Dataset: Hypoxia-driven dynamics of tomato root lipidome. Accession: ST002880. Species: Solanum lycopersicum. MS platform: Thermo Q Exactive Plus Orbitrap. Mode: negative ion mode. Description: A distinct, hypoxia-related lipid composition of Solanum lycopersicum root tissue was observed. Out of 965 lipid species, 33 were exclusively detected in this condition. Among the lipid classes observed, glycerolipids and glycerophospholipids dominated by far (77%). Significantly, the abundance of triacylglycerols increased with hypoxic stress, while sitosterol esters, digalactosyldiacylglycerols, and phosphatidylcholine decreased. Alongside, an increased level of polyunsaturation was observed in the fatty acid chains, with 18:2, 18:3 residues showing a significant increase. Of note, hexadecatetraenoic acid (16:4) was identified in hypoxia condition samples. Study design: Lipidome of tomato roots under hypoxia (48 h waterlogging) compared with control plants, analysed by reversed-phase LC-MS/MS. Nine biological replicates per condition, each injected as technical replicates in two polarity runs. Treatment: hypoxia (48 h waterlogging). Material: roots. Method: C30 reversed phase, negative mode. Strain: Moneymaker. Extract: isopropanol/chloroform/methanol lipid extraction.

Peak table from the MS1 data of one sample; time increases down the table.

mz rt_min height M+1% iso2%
115.9228 12.30 1.5e5 - -
333.8560 12.30 1.2e5 - -
160.9900 12.30 1.1e5 - -
116.9315 12.30 1.0e5 - -
144.9283 12.30 9.4e4 - -
180.9726 12.30 7.6e4 - -
242.9058 12.30 7.4e4 - -
202.8568 12.30 7.3e4 - -
135.8936 12.30 7.1e4 - -
228.8535 12.30 6.6e4 - -
206.9722 12.30 6.5e4 - -
259.9007 12.32 6.0e5 - -
113.9876 12.32 5.7e5 - -
199.8504 12.32 5.2e5 22 9
145.9301 12.32 5.1e5 - -
130.9278 12.32 3.8e5 - -
201.8584 12.32 3.1e5 - -
796.5126 12.32 2.8e5 38 21
417.8760 12.32 2.2e5 32 -
158.9816 12.32 1.5e5 - -
342.8551 12.32 1.5e5 - -
770.4979 12.32 1.5e5 46 -
341.8574 12.32 1.4e5 - -
160.9345 12.32 1.3e5 - -
210.9159 12.32 1.3e5 - -
157.9000 12.32 1.1e5 - -
116.9237 12.32 1.1e5 - -
158.9799 12.32 1.1e5 - -
228.9055 12.32 1.0e5 - -
728.5251 12.32 9.9e4 56 -
335.8561 12.32 9.3e4 - -
115.9405 12.32 9.0e4 - -
666.4720 12.32 8.6e4 - -
116.9306 12.32 7.6e4 - -
206.8827 12.32 6.2e4 - -
256.9063 12.35 3.3e5 28 -
198.8637 12.35 1.8e5 - -
260.8991 12.35 1.7e5 - -
274.8959 12.35 1.4e5 - -
176.9124 12.35 7.6e4 - -
214.9088 12.35 7.0e4 - -
784.5138 12.35 6.5e4 - -
244.8487 12.35 6.3e4 - -
226.9781 12.38 2.9e5 - -
117.9238 12.38 2.3e5 - -
112.9808 12.38 1.7e5 - -
101.9400 12.38 1.6e5 - -
114.9886 12.38 1.4e5 - -
330.8572 12.38 1.0e5 - -
407.1690 12.38 9.4e4 - -
115.8796 12.38 8.9e4 - -
144.9168 12.38 8.0e4 - -
688.4838 12.38 7.8e4 - -
332.8553 12.38 7.5e4 - -
112.9457 12.38 7.4e4 - -
578.4192 12.38 7.1e4 - -
794.5343 12.38 6.9e4 - -
340.8597 12.38 6.7e4 - -
146.9301 12.38 6.2e4 - -
132.9275 12.38 5.7e4 - -
575.4354 12.40 6.7e5 38 -
750.5073 12.40 2.1e5 41 -
112.9803 12.40 1.8e5 - -
160.8917 12.40 1.0e5 - -
693.4733 12.40 8.4e4 - -
144.9798 12.40 6.2e4 - -
817.5147 12.43 4.4e5 55 22
112.9875 12.43 1.3e5 - -
705.4717 12.43 1.2e5 - -
728.4778 12.43 1.1e5 61 -
112.9895 12.43 8.0e4 - -
602.4824 12.43 6.9e4 - -
643.4409 12.43 6.1e4 - -
614.5006 12.46 9.0e4 - -
682.4879 12.46 7.0e4 - -
789.5488 12.48 6.5e5 27 5
112.9978 12.48 6.6e4 - -
975.4911 12.53 8.4e4 - -
766.5369 12.59 8.3e4 - -
757.5030 12.61 5.7e5 - -
754.5037 12.65 5.5e4 - -
112.9978 12.66 6.5e4 - -
719.4875 12.70 3.1e5 39 13
690.5080 12.70 6.3e4 - -
889.5308 12.72 1.1e5 54 -
146.9224 12.75 3.8e5 - -
935.5192 12.75 1.1e5 84 -
947.5941 12.75 6.9e4 67 -
985.6107 12.78 6.9e5 56 18
578.4193 12.78 1.4e5 35 -
856.5253 12.78 1.2e5 70 -
193.9310 12.78 5.9e4 - -
130.9277 12.80 1.8e5 - -
695.5627 12.80 1.0e5 34 -
767.4886 12.80 7.4e4 - -
112.9457 12.80 7.4e4 - -
115.9148 12.83 9.9e4 - -
159.0388 12.83 7.8e4 - -
113.9249 12.86 6.4e5 - -
758.4982 12.86 5.0e5 41 13
859.5344 12.86 1.9e5 52 -
741.4721 12.86 1.8e5 38 10
112.9801 12.86 1.5e5 - -
657.4506 12.86 1.3e5 35 -
112.9809 12.86 1.2e5 - -
112.9447 12.86 1.1e5 - -
715.4561 12.86 9.6e4 - -
437.2061 12.86 5.8e4 - -
840.5459 12.88 2.0e5 44 -
726.5508 12.88 1.8e5 54 -
814.5609 12.88 1.4e5 49 -
597.1890 12.88 7.7e4 45 -
115.9594 12.88 6.9e4 - -
483.1956 12.88 5.8e4 - -
730.5032 12.88 5.7e4 - -
629.1266 12.88 5.5e4 62 -
829.5668 12.91 3.6e5 - -
767.5320 12.91 2.7e5 54 11
115.9235 12.91 1.0e5 - -
113.0242 12.91 7.6e4 - -
158.9673 12.94 1.2e5 - -
226.9781 12.94 8.5e4 - -
341.8575 12.94 8.0e4 - -
342.8552 12.94 7.1e4 - -
112.9978 12.94 6.8e4 - -
303.8986 12.94 6.4e4 - -
497.3465 12.94 6.1e4 - -
116.9306 12.94 5.5e4 - -
200.8583 12.96 4.6e5 - -
643.1788 12.96 1.9e5 55 21
259.9008 12.96 1.5e5 - -
429.3587 12.96 1.3e5 - -
201.8585 12.96 1.1e5 - -
199.8505 12.96 9.7e4 - -
256.9064 12.96 9.2e4 - -
115.8791 12.96 6.8e4 - -
158.9101 12.96 5.8e4 - -
274.8958 12.96 5.6e4 - -
130.9278 12.99 2.6e5 - -
336.8558 12.99 7.1e4 - -
334.8551 12.99 5.7e4 - -
134.8934 13.02 5.6e5 - -
313.0787 13.02 3.6e5 17 16
165.0399 13.02 2.5e5 - -
239.0595 13.02 2.5e5 - -
105.6945 13.02 1.0e5 - -
223.0280 13.02 9.6e4 - -
135.8936 13.02 8.2e4 - -
105.8059 13.02 7.5e4 - -
136.8905 13.05 1.6e5 - -
604.4950 13.10 1.4e5 - -
830.5699 13.10 1.0e5 21 -
605.4980 13.10 9.2e4 - -
384.2629 13.12 7.7e4 - -
561.5232 13.14 1.5e5 37 -
577.4477 13.14 8.3e4 53 -
701.4961 13.16 3.7e5 24 -
845.4287 13.16 2.2e5 46 -
887.4387 13.16 1.1e5 65 -
831.5307 13.16 1.0e5 40 -
838.4340 13.16 9.7e4 81 27
886.4385 13.16 7.3e4 - -
760.5580 13.18 1.5e5 39 -
852.5756 13.21 1.0e5 42 -
842.4280 13.21 7.0e4 86 -
767.5315 13.23 9.6e4 37 -
598.5058 13.26 4.5e5 38 7
781.6323 13.26 7.9e4 - -
112.9459 13.26 6.5e4 - -
113.9249 13.29 6.2e5 - -
595.4220 13.29 2.3e5 43 -
666.4928 13.29 1.8e5 29 -
159.0401 13.29 7.5e4 - -
405.3376 13.31 6.5e5 28 -
771.5186 13.31 1.3e5 - -
115.9603 13.31 7.7e4 - -
752.5355 13.31 6.0e4 - -
231.9314 13.33 2.1e5 - -
112.9800 13.33 1.3e5 - -
856.4433 13.33 6.4e4 - -
710.4659 13.36 1.9e5 58 -
596.4900 13.36 1.6e5 44 -
664.4775 13.36 1.2e5 38 -
173.9254 13.36 9.2e4 - -
112.9977 13.39 6.4e4 - -
707.4873 13.44 1.1e5 57 -
146.9224 13.46 3.3e5 - -
835.5589 13.46 1.3e5 54 -
824.5461 13.46 8.1e4 53 -
859.5348 13.49 4.6e5 53 13
130.9277 13.49 2.3e5 - -
756.5635 13.49 1.7e5 41 -
207.0505 13.49 8.0e4 - -
973.6108 13.51 5.0e5 49 18
112.9875 13.51 1.3e5 - -
870.5411 13.51 5.7e4 - -
133.9223 13.54 7.0e5 - -
798.5294 13.54 2.8e5 43 -
776.5451 13.54 2.8e5 46 16
158.9814 13.54 1.5e5 - -
